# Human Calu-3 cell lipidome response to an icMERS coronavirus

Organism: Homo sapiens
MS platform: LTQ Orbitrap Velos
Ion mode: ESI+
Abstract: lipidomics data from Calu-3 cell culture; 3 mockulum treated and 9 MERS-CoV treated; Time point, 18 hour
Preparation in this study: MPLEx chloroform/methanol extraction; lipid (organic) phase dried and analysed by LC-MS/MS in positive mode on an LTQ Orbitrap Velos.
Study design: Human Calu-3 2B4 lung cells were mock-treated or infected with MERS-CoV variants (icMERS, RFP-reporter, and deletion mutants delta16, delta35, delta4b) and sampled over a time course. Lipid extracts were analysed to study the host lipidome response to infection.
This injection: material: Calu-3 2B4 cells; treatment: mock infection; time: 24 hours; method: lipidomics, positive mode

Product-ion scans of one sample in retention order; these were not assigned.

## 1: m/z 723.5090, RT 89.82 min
mz=579.4146, intensity=174
mz=599.5886, intensity=928
mz=635.5349, intensity=174
mz=638.3521, intensity=220
mz=639.2481, intensity=225
mz=641.3724, intensity=261
mz=642.3224, intensity=231
mz=663.5680, intensity=586
mz=664.4205, intensity=304
mz=665.4229, intensity=447
mz=681.4819, intensity=322
mz=705.0675, intensity=211
mz=705.7392, intensity=751
mz=706.6494, intensity=999

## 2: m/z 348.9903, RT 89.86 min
mz=191.0245, intensity=103
mz=247.2592, intensity=89
mz=261.2578, intensity=95
mz=267.0696, intensity=282
mz=273.0351, intensity=81
mz=289.0864, intensity=436
mz=291.1606, intensity=182
mz=305.2689, intensity=80
mz=313.3806, intensity=79
mz=321.2887, intensity=108
mz=330.3375, intensity=191
mz=331.3623, intensity=999
mz=332.3919, intensity=105
mz=340.1242, intensity=284

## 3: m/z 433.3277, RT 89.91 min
mz=85.0538, intensity=188
mz=127.0523, intensity=310
mz=141.1411, intensity=341
mz=268.9653, intensity=999
mz=275.1228, intensity=451
mz=289.0517, intensity=553
mz=320.8895, intensity=498
mz=322.9949, intensity=310
mz=351.0472, intensity=167
mz=373.1216, intensity=254
mz=375.2939, intensity=271
mz=415.3504, intensity=730
mz=416.3142, intensity=479
mz=433.3259, intensity=912

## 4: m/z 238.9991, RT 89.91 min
mz=116.9676, intensity=463
mz=117.9709, intensity=224
mz=134.9783, intensity=33
mz=138.0001, intensity=131
mz=161.9998, intensity=60
mz=179.0265, intensity=166
mz=180.9944, intensity=73
mz=182.1535, intensity=38
mz=195.0356, intensity=487
mz=196.0390, intensity=999
mz=197.0402, intensity=195
mz=238.9994, intensity=238

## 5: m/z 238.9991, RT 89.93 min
mz=124.1413, intensity=32
mz=132.9969, intensity=28
mz=138.0921, intensity=28
mz=178.0397, intensity=40
mz=178.9553, intensity=535
mz=182.1398, intensity=88
mz=193.1093, intensity=31
mz=194.9609, intensity=433
mz=195.9685, intensity=999
mz=196.9759, intensity=290
mz=202.9832, intensity=25
mz=220.1825, intensity=31
mz=221.1194, intensity=270
mz=222.1418, intensity=66

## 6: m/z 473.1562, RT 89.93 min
mz=95.0455, intensity=45
mz=103.0749, intensity=58
mz=104.9923, intensity=69
mz=116.9678, intensity=132
mz=195.0355, intensity=999
mz=195.0973, intensity=48
mz=227.0429, intensity=63
mz=237.0825, intensity=251
mz=296.9417, intensity=89
mz=305.0934, intensity=153
mz=361.1558, intensity=566
mz=399.1961, intensity=45
mz=413.2199, intensity=48
mz=417.2180, intensity=701

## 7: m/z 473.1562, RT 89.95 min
mz=194.9352, intensity=69
mz=236.9998, intensity=999
mz=385.3067, intensity=61
mz=389.0385, intensity=40
mz=391.0725, intensity=79
mz=399.2253, intensity=62
mz=413.1345, intensity=148
mz=415.1827, intensity=125
mz=417.2540, intensity=719
mz=429.3593, intensity=39
mz=437.1902, intensity=41
mz=454.3920, intensity=76
mz=455.3604, intensity=247
mz=456.3637, intensity=53

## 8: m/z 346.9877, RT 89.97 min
mz=123.1085, intensity=97
mz=186.9627, intensity=132
mz=259.0480, intensity=130
mz=262.1123, intensity=95
mz=265.0286, intensity=210
mz=287.1051, intensity=179
mz=289.0392, intensity=258
mz=291.2939, intensity=146
mz=305.0933, intensity=123
mz=311.2189, intensity=128
mz=319.1086, intensity=126
mz=328.1798, intensity=222
mz=329.2775, intensity=999
mz=330.2104, intensity=182

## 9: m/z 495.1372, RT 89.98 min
mz=259.0642, intensity=999
mz=383.1395, intensity=79
mz=439.2020, intensity=330

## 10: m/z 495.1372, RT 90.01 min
mz=259.0410, intensity=999
mz=383.2357, intensity=34
mz=410.2027, intensity=34
mz=413.2209, intensity=72
mz=434.6941, intensity=32
mz=435.3829, intensity=84
mz=437.0490, intensity=45
mz=439.2370, intensity=717
mz=459.4846, intensity=30
mz=476.5294, intensity=106
mz=477.4290, intensity=175
mz=478.3642, intensity=36

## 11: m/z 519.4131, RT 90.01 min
mz=143.9627, intensity=853
mz=148.1229, intensity=869
mz=154.0956, intensity=892
mz=159.1204, intensity=999
mz=179.0854, intensity=896
mz=207.2289, intensity=848
mz=317.2382, intensity=912
mz=417.9317, intensity=830
mz=439.3711, intensity=913

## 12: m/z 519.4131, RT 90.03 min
mz=361.2423, intensity=91
mz=431.5046, intensity=100
mz=434.1174, intensity=162
mz=435.1520, intensity=140
mz=436.9748, intensity=201
mz=445.2689, intensity=119
mz=457.5409, intensity=90
mz=459.3310, intensity=509
mz=461.3237, intensity=274
mz=473.5396, intensity=95
mz=477.2050, intensity=107
mz=483.4619, intensity=159
mz=501.4882, intensity=999
mz=502.4021, intensity=373

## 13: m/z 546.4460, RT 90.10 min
mz=415.2908, intensity=74
mz=447.4438, intensity=123
mz=461.2589, intensity=165
mz=464.2943, intensity=81
mz=465.2859, intensity=68
mz=485.5612, intensity=88
mz=486.5353, intensity=245
mz=487.4521, intensity=128
mz=488.3466, intensity=146
mz=489.3570, intensity=63
mz=502.3636, intensity=62
mz=511.3336, intensity=88
mz=528.5441, intensity=485
mz=529.4108, intensity=999
